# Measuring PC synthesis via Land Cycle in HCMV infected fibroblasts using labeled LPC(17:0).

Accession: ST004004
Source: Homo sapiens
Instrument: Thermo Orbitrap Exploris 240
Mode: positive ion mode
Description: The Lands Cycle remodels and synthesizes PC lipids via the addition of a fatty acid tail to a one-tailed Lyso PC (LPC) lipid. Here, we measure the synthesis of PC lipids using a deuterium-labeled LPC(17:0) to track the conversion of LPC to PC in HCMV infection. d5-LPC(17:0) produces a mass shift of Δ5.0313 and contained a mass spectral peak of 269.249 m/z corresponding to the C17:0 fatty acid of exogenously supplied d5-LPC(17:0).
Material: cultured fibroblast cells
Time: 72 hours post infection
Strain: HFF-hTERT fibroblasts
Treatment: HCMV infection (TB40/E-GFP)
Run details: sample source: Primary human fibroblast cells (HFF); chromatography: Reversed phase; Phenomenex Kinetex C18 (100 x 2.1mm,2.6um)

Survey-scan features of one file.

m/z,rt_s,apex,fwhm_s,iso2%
521.4393,930,4.9e4,123,-
209.1172,930,6.2e5,7,-
1399.3126,933,8.6e4,4,72
1834.9918,933,7.8e4,4,-
1833.4938,933,7.2e4,4,-
1835.4931,934,5.0e4,4,-
648.4617,935,6.2e4,30,-
511.3972,935,5.1e4,123,-
1872.0038,937,7.3e4,3,-
1872.5031,938,7.8e4,4,-
1870.5024,938,7.0e4,3,-
1945.0211,944,6.6e4,3,-
904.8310,949,8.9e4,7,-
441.2975,950,7.4e4,33,-
209.1172,958,6.5e5,44,-
904.8310,959,7.7e4,12,-
497.3815,963,1.2e5,213,-
878.8162,967,6.2e4,13,-
904.8312,972,7.6e4,26,-
451.3610,978,8.2e4,62,-
665.5691,979,5.8e4,244,-
878.8165,981,7.3e4,21,-
559.4930,981,6.4e4,130,-
251.1641,985,1.6e5,566,-
454.2281,986,7.0e4,151,-
353.2661,986,6.7e4,98,-
1649.4456,986,5.2e4,4,-
445.2697,989,5.7e4,48,-
904.8310,991,7.9e4,44,-
295.1903,992,5.0e4,215,-
878.8162,994,9.3e4,26,-
526.4312,994,5.2e4,113,-
410.3476,997,8.2e4,356,-
243.1954,1000,5.1e4,10,-
394.1780,1000,5.1e4,101,-
441.1883,1002,6.7e4,270,-
401.1846,1006,6.0e4,80,-
668.5820,1006,5.8e4,234,-
586.4524,1009,1.7e5,450,-
467.2620,1009,9.9e4,285,-
